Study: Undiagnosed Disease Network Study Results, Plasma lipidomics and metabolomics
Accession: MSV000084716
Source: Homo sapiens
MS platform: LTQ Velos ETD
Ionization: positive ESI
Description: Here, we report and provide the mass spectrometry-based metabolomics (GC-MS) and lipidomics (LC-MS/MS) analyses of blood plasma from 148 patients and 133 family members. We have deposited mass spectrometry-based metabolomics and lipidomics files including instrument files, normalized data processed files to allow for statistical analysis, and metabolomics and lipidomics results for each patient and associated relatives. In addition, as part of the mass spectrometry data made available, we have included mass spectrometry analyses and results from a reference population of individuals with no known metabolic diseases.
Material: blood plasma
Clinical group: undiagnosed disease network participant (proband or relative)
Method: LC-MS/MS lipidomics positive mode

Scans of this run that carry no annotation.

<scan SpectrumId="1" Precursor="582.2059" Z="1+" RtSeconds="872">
<productMz>237.008 311.134 371.103 532.463 533.081</productMz>
<height>0.42 0.05 0.08 0.10 1.00</height>
</scan>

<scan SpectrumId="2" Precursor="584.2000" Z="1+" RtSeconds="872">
<productMz>237.079 238.080 239.076 311.098 312.098 313.095</productMz>
<height>1.00 0.30 0.54 0.05 0.02 0.08</height>
</scan>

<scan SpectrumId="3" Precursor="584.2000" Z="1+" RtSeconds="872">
<productMz>237.043 238.015 239.038 313.055 373.069 535.004</productMz>
<height>0.18 0.07 0.15 0.02 0.04 1.00</height>
</scan>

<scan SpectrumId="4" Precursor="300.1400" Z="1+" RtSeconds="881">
<productMz>69.036 83.035 100.124 134.112 164.936 167.018 168.079 176.097 182.101 184.828 193.089 199.975 208.175 215.007 217.086 220.030 240.269 241.093 241.971 272.187 282.241 283.174</productMz>
<height>0.05 0.09 0.05 0.02 0.02 0.10 0.20 0.07 0.02 0.08 0.04 0.19 0.04 0.02 0.02 0.12 0.10 0.03 0.13 0.04 0.65 1.00</height>
</scan>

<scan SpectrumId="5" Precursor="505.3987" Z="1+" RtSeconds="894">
<productMz>193.201 265.328 281.080 283.165 327.179 341.333 351.355 391.362 401.116 417.129 420.059 421.025 431.197 443.347 445.313 469.340 482.946 486.840 487.515 488.339 489.087 496.943</productMz>
<height>0.05 0.03 0.06 0.08 0.03 0.03 0.04 0.03 0.04 0.12 0.06 0.04 0.07 0.04 0.11 0.08 0.05 0.10 0.44 0.11 0.07 1.00</height>
</scan>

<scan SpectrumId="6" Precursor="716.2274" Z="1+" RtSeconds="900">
<productMz>147.065 149.045 163.060 167.055 207.032 221.084 223.063 225.042 237.079 266.999 281.051 285.009 297.081 299.061 311.098 341.017 355.069 359.028 371.101 429.088</productMz>
<height>0.03 0.09 0.02 0.03 0.03 0.06 0.15 0.10 0.67 0.12 0.24 0.25 0.03 0.18 0.04 0.48 1.00 0.32 0.05 0.18</height>
</scan>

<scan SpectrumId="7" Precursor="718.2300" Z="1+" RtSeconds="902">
<productMz>149.045 223.063 225.045 237.079 238.080 239.076 281.051 283.048 285.009 299.061 301.058 341.017 342.017 343.016 355.069 356.069 357.067 359.029 360.029 361.026 429.088 431.087</productMz>
<height>0.20 0.20 0.13 0.90 0.21 0.34 0.33 0.17 0.32 0.16 0.14 0.45 0.24 0.39 0.92 0.54 1.00 0.27 0.16 0.35 0.13 0.21</height>
</scan>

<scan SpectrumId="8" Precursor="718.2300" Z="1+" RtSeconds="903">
<productMz>223.040 280.953 283.015 296.942 299.003 354.967 355.982 356.965 371.054 372.063 373.110 428.969 430.009 430.973 445.097 446.024 447.015 521.135 652.553 653.162 668.895 683.021</productMz>
<height>0.03 0.07 0.04 0.04 0.05 0.13 0.08 0.16 0.13 0.11 0.16 0.36 0.36 0.83 0.15 0.14 0.41 0.05 0.03 0.14 1.00 0.59</height>
</scan>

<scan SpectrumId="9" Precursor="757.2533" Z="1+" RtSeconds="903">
<productMz>387.254 437.292 475.450 504.292 511.215 571.538 599.169 627.521 635.789 637.612 672.088 680.735 685.606 698.079 699.695 707.494 709.405 712.176 739.203 740.233 741.115 748.465</productMz>
<height>0.24 0.29 0.27 0.17 0.21 0.21 0.19 0.49 0.30 0.31 0.30 0.20 0.34 0.65 0.19 0.29 0.30 0.18 1.00 0.27 0.24 0.39</height>
</scan>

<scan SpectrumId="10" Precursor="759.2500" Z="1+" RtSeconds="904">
<productMz>184.019 219.267 281.887 298.889 325.313 430.105 495.166 503.174 504.030 513.108 529.590 543.370 559.357 564.030 627.915 671.436 698.482 699.396 723.566 740.760 741.576 742.592</productMz>
<height>1.00 0.15 0.27 0.19 0.25 0.18 0.22 0.23 0.46 0.14 0.27 0.20 0.45 0.14 0.24 0.27 0.59 0.83 0.22 0.98 0.44 0.16</height>
</scan>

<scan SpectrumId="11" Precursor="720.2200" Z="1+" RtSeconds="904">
<productMz>184.129 357.057 358.079 372.174 373.065 374.067 375.068 429.054 430.078 431.040 432.068 433.093 446.171 447.093 448.094 449.112 465.337 655.217 669.284 670.917 685.101 702.616</productMz>
<height>0.07 0.16 0.06 0.07 0.17 0.07 0.09 0.09 0.17 0.56 0.34 0.47 0.06 0.28 0.17 0.27 0.12 0.08 0.08 1.00 0.55 0.07</height>
</scan>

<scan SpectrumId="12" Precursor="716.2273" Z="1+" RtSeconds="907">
<productMz>147.066 149.045 207.031 221.085 223.064 225.043 237.079 266.999 281.051 285.010 299.062 341.017 355.070 359.028 371.103 429.088</productMz>
<height>0.03 0.09 0.03 0.05 0.13 0.07 0.62 0.12 0.25 0.24 0.15 0.47 1.00 0.30 0.05 0.13</height>
</scan>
